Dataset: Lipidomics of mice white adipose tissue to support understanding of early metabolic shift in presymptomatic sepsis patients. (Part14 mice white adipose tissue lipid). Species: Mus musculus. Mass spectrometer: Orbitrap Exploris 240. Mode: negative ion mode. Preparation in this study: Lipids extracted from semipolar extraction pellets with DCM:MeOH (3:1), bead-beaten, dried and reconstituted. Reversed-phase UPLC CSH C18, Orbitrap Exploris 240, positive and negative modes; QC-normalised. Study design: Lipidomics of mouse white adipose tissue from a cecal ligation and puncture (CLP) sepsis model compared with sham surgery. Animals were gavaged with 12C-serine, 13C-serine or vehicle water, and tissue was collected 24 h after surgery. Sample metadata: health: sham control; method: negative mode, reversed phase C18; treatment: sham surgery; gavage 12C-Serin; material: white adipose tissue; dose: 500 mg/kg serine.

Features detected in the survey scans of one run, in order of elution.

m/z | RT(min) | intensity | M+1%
201.802 | 3.96 | 9.5e4 | -
220.814 | 3.96 | 8.2e4 | -
215.868 | 3.97 | 4.4e5 | -
715.125 | 3.97 | 4.1e5 | 68
217.866 | 3.97 | 3.1e5 | -
221.025 | 3.97 | 2.5e5 | -
502.137 | 3.97 | 2.0e5 | 24
229.874 | 3.97 | 1.8e5 | -
831.094 | 3.97 | 1.8e5 | 66
839.990 | 3.97 | 1.6e5 | 58
783.113 | 3.97 | 1.3e5 | 56
313.968 | 3.97 | 1.3e5 | -
492.109 | 3.97 | 1.2e5 | 26
850.018 | 3.97 | 1.2e5 | 63
271.921 | 3.97 | 1.0e5 | -
273.827 | 3.97 | 7.8e4 | -
252.996 | 3.97 | 7.8e4 | -
227.894 | 3.97 | 7.7e4 | -
221.842 | 3.99 | 4.4e5 | -
210.950 | 3.99 | 4.0e5 | -
303.939 | 3.99 | 1.5e5 | -
574.147 | 4.01 | 2.8e5 | 32
584.177 | 4.02 | 1.1e5 | 34
593.159 | 4.02 | 1.1e5 | 33
571.286 | 4.02 | 7.6e4 | -
590.210 | 4.03 | 2.7e5 | 35
818.447 | 4.04 | 9.0e4 | -
820.445 | 4.04 | 8.4e4 | -
784.068 | 4.05 | 4.1e5 | 65
671.099 | 4.05 | 3.7e5 | 65
219.892 | 4.05 | 3.4e5 | -
383.189 | 4.05 | 2.2e5 | -
203.087 | 4.05 | 2.0e5 | -
447.064 | 4.05 | 8.2e4 | 41
731.066 | 4.06 | 5.5e5 | 53
454.134 | 4.06 | 5.4e5 | 25
803.104 | 4.06 | 4.4e5 | 76
641.107 | 4.06 | 4.1e5 | 57
505.051 | 4.06 | 3.6e5 | 48
221.889 | 4.06 | 3.1e5 | -
